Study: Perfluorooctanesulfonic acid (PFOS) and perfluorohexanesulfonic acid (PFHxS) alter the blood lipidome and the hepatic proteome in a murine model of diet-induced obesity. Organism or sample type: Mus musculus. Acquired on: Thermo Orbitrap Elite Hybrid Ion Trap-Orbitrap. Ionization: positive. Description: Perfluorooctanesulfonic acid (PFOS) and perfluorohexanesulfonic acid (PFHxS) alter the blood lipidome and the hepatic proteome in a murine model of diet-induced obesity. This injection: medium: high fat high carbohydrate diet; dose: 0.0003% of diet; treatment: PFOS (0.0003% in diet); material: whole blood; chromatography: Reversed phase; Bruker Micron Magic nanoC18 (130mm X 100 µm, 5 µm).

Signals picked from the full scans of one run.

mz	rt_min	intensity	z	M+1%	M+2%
431.892	22.14	9.8e2	-	-	-
386.015	22.14	9.0e2	-	-	-
433.089	22.14	8.6e2	-	-	-
367.992	22.14	8.1e2	-	-	-
596.154	22.21	2.3e3	-	-	-
419.316	22.21	1.6e3	-	-	-
507.101	22.21	1.6e3	-	-	-
437.236	22.21	1.0e3	-	-	-
459.280	22.21	9.9e2	-	-	-
393.210	22.21	9.2e2	-	-	-
415.254	22.21	8.8e2	-	-	-
601.087	22.28	1.6e3	1	41	-
842.495	22.33	9.0e2	-	-	-
374.080	22.35	9.1e2	-	-	-
371.315	22.38	2.8e3	-	-	-
435.220	22.38	1.8e3	-	-	-
413.238	22.43	2.3e3	2	45	-
424.229	22.47	1.4e3	-	-	-
421.752	22.49	1.1e3	2	51	-
622.364	22.54	1.8e3	-	-	-
655.122	22.54	9.2e2	-	-	-
435.722	22.54	8.5e2	-	-	-
411.145	22.54	8.1e2	-	-	-
543.301	22.59	5.7e3	1	26	-
565.283	22.59	4.8e3	1	28	-
360.175	22.59	4.2e3	2	27	-
499.275	22.59	3.8e3	1	21	-
653.124	22.59	2.1e3	-	-	-
588.331	22.59	1.1e3	-	-	-
605.338	22.59	9.0e2	-	-	-
521.257	22.62	3.7e3	1	20	-
357.167	22.62	2.5e3	-	-	-
357.698	22.62	2.1e3	-	-	-
455.249	22.62	1.6e3	-	-	-
355.220	22.62	1.4e3	-	-	-
477.231	22.62	1.4e3	-	-	-
391.194	22.62	1.3e3	-	-	-
449.096	22.62	8.7e2	-	-	-
649.383	22.66	2.5e3	1	22	-
453.343	22.66	2.0e3	1	27	-
635.385	22.73	1.3e4	1	25	-
657.366	22.73	1.2e4	1	24	-
525.288	22.73	1.9e3	-	-	-
459.172	22.73	1.5e3	-	-	-
459.280	22.73	1.2e3	-	-	-
435.251	22.80	4.9e3	2	40	-
351.189	22.80	1.4e3	-	-	-
454.225	22.85	1.1e3	-	-	-
457.233	22.90	2.4e3	2	50	-
372.319	22.90	9.8e2	-	-	-
426.291	22.90	8.4e2	-	-	-
759.398	22.90	8.0e2	-	-	-
446.242	22.92	2.3e3	2	60	-
454.756	22.92	1.9e3	-	-	-
575.392	22.92	1.4e3	-	-	-
497.251	22.92	1.2e3	-	-	-
463.267	22.92	9.7e2	-	-	-
443.765	22.95	3.2e3	2	40	-
582.103	22.95	1.0e3	1	53	-
452.278	22.98	1.1e3	2	40	-
382.722	23.02	1.0e3	-	-	-
360.207	23.10	8.8e3	2	33	-
371.198	23.10	7.2e3	2	41	-
609.309	23.10	6.2e3	1	37	-
587.327	23.10	5.9e3	1	31	-
413.077	23.10	5.0e3	-	-	-
379.711	23.10	4.8e3	2	38	-
604.354	23.10	2.7e3	1	23	-
499.275	23.10	2.3e3	-	-	-
391.194	23.10	9.3e2	-	-	-
455.249	23.10	8.8e2	-	-	-
382.188	23.12	9.2e3	2	36	-
368.720	23.12	7.0e3	2	35	-
543.301	23.12	5.7e3	1	26	-
565.283	23.12	5.7e3	1	29	-
521.257	23.12	3.6e3	1	29	-
379.180	23.12	3.0e3	2	48	-
377.233	23.12	2.4e3	2	47	-
560.328	23.12	1.9e3	-	-	-
433.158	23.12	1.6e3	-	-	-
666.390	23.12	1.2e3	-	-	-
477.230	23.12	1.0e3	-	-	-
913.521	23.12	9.3e2	-	-	-
474.291	23.15	2.1e3	2	58	-
432.090	23.15	1.9e3	-	-	-
476.238	23.15	1.6e3	2	43	-
457.264	23.17	7.8e3	2	42	-
692.406	23.17	7.3e3	1	31	-
479.246	23.17	5.6e3	2	49	-
465.778	23.17	5.6e3	2	43	-
647.158	23.17	5.1e3	1	28	-
468.255	23.17	4.5e3	2	41	-
675.380	23.17	3.2e3	-	-	-
625.176	23.17	3.0e3	1	26	-
930.548	23.17	1.0e3	-	-	-
548.327	23.17	8.5e2	-	-	-
564.359	23.17	8.3e2	-	-	-
679.411	23.21	6.9e3	1	36	9
701.393	23.21	5.1e3	1	42	-
476.769	23.21	3.0e3	2	56	-
569.314	23.21	2.3e3	1	24	-
351.200	23.21	1.7e3	-	-	-
525.288	23.21	1.7e3	-	-	-
362.191	23.21	1.6e3	-	-	-
547.332	23.21	1.6e3	-	-	-
503.306	23.21	1.5e3	-	-	-
414.080	23.21	1.5e3	-	-	-
359.182	23.21	9.0e2	-	-	-
359.713	23.23	8.8e2	-	-	-
530.216	23.33	9.0e2	-	-	-
516.747	23.33	8.3e2	-	-	-
592.457	23.35	1.2e3	-	-	-
566.428	23.39	1.6e3	-	-	-
588.409	23.39	9.2e2	-	-	-
435.220	23.48	1.1e3	-	-	-
524.276	23.48	1.0e3	-	-	-
389.063	23.48	1.0e3	-	-	-
803.424	23.48	8.9e2	-	-	-
974.574	23.48	8.3e2	-	-	-
404.202	23.53	9.9e3	2	33	-
490.269	23.53	6.3e3	-	-	-
498.782	23.53	6.1e3	2	52	-
496.304	23.53	4.6e3	-	-	-
543.301	23.53	3.3e3	1	20	-
499.275	23.53	1.6e3	-	-	-
560.327	23.53	1.3e3	-	-	-
676.383	23.53	9.7e2	-	-	-
382.220	23.55	1.0e4	2	37	-
390.733	23.55	9.3e3	2	38	-
487.791	23.55	8.7e3	1	16	-
393.211	23.55	7.7e3	2	38	-
763.432	23.55	6.6e3	1	42	-
785.414	23.55	6.1e3	1	39	-
631.353	23.55	4.7e3	1	28	-
587.327	23.55	4.5e3	1	34	-
609.309	23.55	4.4e3	1	32	-
401.724	23.55	4.4e3	2	70	-
653.335	23.55	4.3e3	1	37	-
399.246	23.55	3.1e3	2	45	-
401.193	23.55	3.1e3	2	39	-
604.354	23.55	1.9e3	1	38	-
538.760	23.55	1.2e3	-	-	-
391.194	23.55	9.3e2	-	-	-
649.383	23.55	8.2e2	-	-	-
566.286	23.57	9.6e2	-	-	-
501.259	23.62	8.2e3	2	47	-
490.770	23.62	3.2e3	-	-	-
498.251	23.62	2.7e3	2	50	-
496.806	23.62	1.8e3	-	-	-
613.341	23.62	1.8e3	-	-	-
740.464	23.65	8.9e3	1	32	10
488.293	23.65	5.1e3	-	-	-
723.437	23.65	3.2e3	1	37	-
745.419	23.65	2.7e3	1	35	-
473.215	23.65	1.7e3	-	-	-
591.359	23.65	1.5e3	-	-	-
353.194	23.65	1.2e3	-	-	-
381.727	23.65	1.2e3	-	-	-
455.171	23.65	1.2e3	-	-	-
491.272	23.65	9.3e2	-	-	-
447.346	23.65	8.7e2	-	-	-
633.142	23.67	5.3e3	1	26	-
736.432	23.67	3.6e3	1	37	-
362.222	23.67	2.3e3	2	50	-
370.735	23.67	2.3e3	2	42	-
611.162	23.67	1.9e3	-	-	-
373.213	23.67	1.5e3	-	-	-
547.332	23.67	1.5e3	-	-	-
381.196	23.67	1.1e3	-	-	-
594.852	23.67	9.1e2	-	-	-
957.547	23.67	8.3e2	-	-	-
601.355	23.72	3.4e3	1	36	-
431.092	23.72	2.2e3	-	-	-
495.197	23.75	2.0e3	-	-	-
596.132	23.75	1.7e3	-	-	-
536.282	23.75	1.2e3	-	-	-
552.229	23.75	1.2e3	-	-	-
449.121	23.75	1.2e3	-	-	-
472.114	23.77	1.6e3	-	-	-
592.354	23.79	1.1e3	-	-	-
465.282	23.79	9.3e2	-	-	-
379.209	23.79	9.2e2	-	-	-
730.826	23.83	1.2e3	-	-	-
600.869	23.83	1.2e3	-	-	-
541.269	23.87	1.0e3	-	-	-
825.469	23.91	1.6e3	-	-	-
737.417	23.91	9.2e2	-	-	-
518.317	23.95	9.1e3	2	54	-
520.264	23.95	4.0e3	2	47	-
423.206	23.95	3.7e3	2	34	-
807.458	23.95	2.9e3	1	45	-
829.440	23.95	2.8e3	-	-	-
648.380	23.95	2.5e3	-	-	-
781.443	23.95	1.3e3	-	-	-
891.477	23.95	1.2e3	-	-	-
571.764	23.95	8.2e2	2	85	-
404.233	23.97	1.3e4	2	34	-
512.282	23.97	1.2e4	2	54	-
415.224	23.97	1.1e4	2	37	-
423.737	23.97	9.1e3	2	34	-
